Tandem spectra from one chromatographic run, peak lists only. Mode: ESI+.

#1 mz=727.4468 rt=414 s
727.4453 100
133.0868 2
724.4357 1
724.9407 1
177.1134 1
291.2357 1
89.0607 1
247.2084 1
725.4454 1
121.0655 1

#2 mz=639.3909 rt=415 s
639.3893 100
636.3802 2
133.0862 2
636.8821 2
89.0601 1
121.0648 1
247.2074 1
637.3826 1
177.1129 1
596.3351 1
291.2340 1
596.8383 1

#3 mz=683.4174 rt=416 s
683.4164 100
133.0865 2
680.4077 2
680.9079 1
247.2075 1
89.0595 1
291.2345 1
177.1129 1
121.0649 1
681.4143 1
102.0679 1
124.0808 1

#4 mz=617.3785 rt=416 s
617.3759 100
614.3661 2
614.8685 2
133.0865 2
247.2072 1
89.0596 1
540.0125 1
121.0648 1
615.3691 1
291.2351 1
177.1130 1
574.3220 1
165.0917 1
124.0814 1

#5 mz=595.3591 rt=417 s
595.3579 100
592.3499 2
592.8517 2
133.0853 2
89.0592 1
121.0646 1
247.2060 1
593.3519 1
177.1122 1
552.3029 1

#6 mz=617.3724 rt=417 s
617.3715 100
540.0093 3
614.3614 2
614.8648 2
133.0853 1
615.3636 1
477.9911 1
247.2045 1
121.0640 1
89.0592 1
614.6993 1
615.0343 1
558.0186 1
337.1060 1
475.9963 1
177.1118 1
455.9869 1
393.9720 1
124.0795 1
291.2328 1

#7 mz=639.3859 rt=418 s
639.3843 100
133.0853 3
636.3753 2
365.1379 2
89.0597 2
636.8802 1
637.3774 1
121.0650 1
177.1122 1
291.2325 1
149.0959 1
573.8423 1
124.0796 1
247.2068 1
451.2318 1
221.1359 1
419.2242 1

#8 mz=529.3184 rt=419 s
529.3173 100
526.3087 3
121.0641 2
527.3107 2
526.8126 2
89.0585 1
133.0859 1
247.2051 1
526.6437 1
233.0742 1
466.2520 1
473.3473 1
102.0666 1
419.2254 1
486.2630 1
177.1117 1
407.2095 1
291.2291 1
165.0898 1
271.1537 1
199.0960 1
287.1473 1

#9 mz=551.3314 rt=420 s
551.3300 100
133.0853 2
548.3250 2
548.8213 2
89.0590 2
121.0635 2
549.3277 1
177.1125 1
247.2068 1
165.0910 1

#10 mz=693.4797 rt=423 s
693.4791 100
690.4191 11
690.9200 8
691.4227 5
379.1521 3
691.9191 1
337.1050 1
380.1557 1
341.2676 1
570.6722 1

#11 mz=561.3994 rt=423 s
561.4000 100

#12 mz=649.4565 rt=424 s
649.4557 100
646.3970 14
646.8992 12
647.4028 6
337.1086 2
647.9026 2
369.1751 1
351.1653 1
133.0872 1
338.1096 1
177.1115 1
89.0597 1

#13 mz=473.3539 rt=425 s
473.3539 100
472.3067 1
472.8074 1

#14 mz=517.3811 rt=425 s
517.3808 100
89.0606 1
133.0883 1
515.3743 1

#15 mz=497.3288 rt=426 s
497.3278 100
494.8212 3
133.0880 3
494.3193 3
89.0606 3
495.3260 2
415.1896 1
397.1800 1
433.2014 1
379.1698 1
177.1161 1
233.0735 1

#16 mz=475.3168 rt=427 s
473.3556 100
475.3164 48

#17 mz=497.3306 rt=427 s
497.3297 100
494.3213 3
494.8232 3
89.0604 2
133.0885 2
495.3266 1
415.1914 1
433.2018 1
397.1823 1
177.1145 1
102.0692 1

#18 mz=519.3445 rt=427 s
519.3438 100
517.3828 74
516.3354 3

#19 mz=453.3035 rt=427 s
453.3026 100
450.2946 7
450.7962 5
89.0602 4
133.0879 3
451.3009 2
177.1167 1
233.0756 1
80.0553 1
189.0488 1
385.1910 1
451.7975 1
121.1005 1

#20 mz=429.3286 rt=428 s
429.3283 100
89.0604 2
233.0745 1
339.2260 1
133.0885 1
251.0851 1
277.1015 1

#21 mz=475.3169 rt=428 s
475.3154 100
473.3546 79
472.3068 6
472.8090 3
133.0876 3

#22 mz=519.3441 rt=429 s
519.3428 100
517.3823 22
516.3344 3
516.8348 2
133.0883 1
89.0608 1
177.1144 1

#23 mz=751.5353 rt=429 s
751.5349 100

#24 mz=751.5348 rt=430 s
751.5349 100

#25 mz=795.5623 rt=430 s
795.5628 100

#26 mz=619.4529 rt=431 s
619.4529 100
540.0173 3
558.0280 1
478.0013 1
617.4361 1
476.0030 1
393.9815 1
455.9975 1

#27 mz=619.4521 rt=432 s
619.4523 100
540.0167 2
478.0009 1

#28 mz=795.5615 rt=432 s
795.5618 100

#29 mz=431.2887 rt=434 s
431.2884 100
429.3270 92
428.7807 23
428.2792 23
429.2822 11
133.0878 9
89.0614 8
233.0702 5
277.0995 4
177.1138 3
321.1272 3
145.1033 3
189.0476 3

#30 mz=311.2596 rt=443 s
311.2591 100
149.0601 21
105.0339 16
177.1287 11
95.0861 6
176.9957 5

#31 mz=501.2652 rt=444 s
501.2650 100
445.2012 29
215.0466 26
371.1261 12
427.1901 11
399.1950 11
401.2140 7
343.1322 6
499.3640 6
345.1449 6
389.1384 4
446.2042 4
327.1375 3
158.9835 3
271.0718 3
428.1906 3
372.1324 2
315.0636 2
400.1979 2
269.0576 2
297.0551 2
233.0567 2
216.0490 2
346.1485 1
443.3400 1
402.2176 1
289.0863 1
287.0699 1

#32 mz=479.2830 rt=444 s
219.0076 100
137.0006 45
191.0122 19
200.9969 11
477.3243 9
220.0111 8
237.0190 7
293.0804 6
275.0695 6
173.0009 4
349.1444 4
193.0641 4
175.0171 3

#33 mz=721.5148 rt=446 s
721.5155 100
719.4473 1
719.4980 1

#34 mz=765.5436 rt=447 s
765.5430 100
445.2375 3
446.2394 1
763.5280 1

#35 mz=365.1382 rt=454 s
365.1367 100
142.9388 65
133.1007 8

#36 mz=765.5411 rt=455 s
765.5401 100
763.5164 1
763.4842 1
367.1921 1
762.5023 1

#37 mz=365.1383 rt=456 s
365.1374 100
142.9416 13
243.1013 10
349.1632 8

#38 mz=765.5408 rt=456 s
765.5414 100
451.2699 7
452.2724 2
337.1079 2
763.5009 1
763.5483 1
763.4612 1
763.5858 1
453.2881 1
449.2574 1
367.1922 1
762.5262 1

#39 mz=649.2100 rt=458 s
647.4297 100
649.2114 73
337.1048 23
149.0600 21
585.4156 11
586.4228 5
105.0338 5
338.1115 5
646.4620 3

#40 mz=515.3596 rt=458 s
515.3597 100
236.9584 17
293.0201 13
512.3456 7
513.3741 5
313.2121 4
98.9840 4
218.9453 4
443.3367 2
349.0855 2
192.9671 2
447.3004 2
451.2633 2
175.1357 2
117.0921 2
149.0616 2
425.3398 1
479.3542 1
347.2290 1
133.0852 1
458.3605 1

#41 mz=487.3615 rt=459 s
487.3636 100
217.1589 8
423.3313 6
149.0594 5
485.3456 5
485.3137 5
441.3414 4
469.3320 4
209.0822 3
218.1636 3
139.0039 3
471.3526 2
135.0819 2
442.3456 2

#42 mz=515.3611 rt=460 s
515.3612 100
513.3699 10
512.3502 4
293.0203 3
313.2088 3
505.3356 3
389.2516 3
512.2601 3
425.3285 2
236.9581 2
245.1583 2
411.1886 2
512.8489 2
331.2116 2
233.1847 2
473.3322 1

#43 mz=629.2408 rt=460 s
629.2396 100
261.1104 32
409.1288 28
507.2024 11
410.1293 5
508.2076 5
262.1124 4
627.3928 4
89.0586 3
626.3458 3
163.0760 3
287.0961 2
105.0341 2
133.0858 1
149.0591 1
243.1807 1

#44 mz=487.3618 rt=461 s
487.3640 100
469.3350 65
470.3396 27
423.3285 22
209.0780 10
471.3390 7
424.3301 7
381.3239 4
285.1894 4
485.3283 4
427.3200 4
441.3424 3
133.1038 3
409.3110 2
382.3201 2
353.2822 2

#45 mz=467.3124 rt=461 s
465.3001 100
467.3111 29
465.1896 4
89.0608 3

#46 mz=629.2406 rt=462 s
629.2400 100
261.1109 33
409.1294 29
507.2016 15
410.1320 6
262.1155 5
508.2070 3
189.0158 3
626.3396 3
627.4282 2
163.0766 2
287.0924 2
626.6803 2
626.3927 1
243.1007 1
509.2119 1
185.0612 1
626.0106 1
385.1621 1

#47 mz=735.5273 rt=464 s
735.5274 100
733.5054 3
733.4559 3
615.4258 2
732.4973 1
732.4539 1
616.4325 1
732.9547 1
551.3234 1
631.3873 1
691.3507 1

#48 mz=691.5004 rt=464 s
691.5008 100
689.4807 4
688.4690 2
184.0721 2
688.4163 1
689.3789 1
395.3708 1
689.7117 1
337.0978 1
670.0297 1
369.2977 1
631.4290 1
145.1059 1
227.1249 1
384.2275 1

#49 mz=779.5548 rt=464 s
779.5544 100
777.5307 3
776.5309 2
776.4802 1
463.3080 1
337.1063 1
775.5146 1

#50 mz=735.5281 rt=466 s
735.5284 100
733.5060 3
732.4973 2
171.1051 1

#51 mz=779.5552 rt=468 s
779.5563 100
776.5273 5
777.5394 4
777.4556 1
365.1310 1
525.3481 1

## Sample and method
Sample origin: Homo sapiens
Instrument: maXis
Sample: clinical group: pregnant; treatment: after probiotic supplement; method: C18 RP-UHPLC, positive, Bruker maXis Impact; material: rectal swab
Project: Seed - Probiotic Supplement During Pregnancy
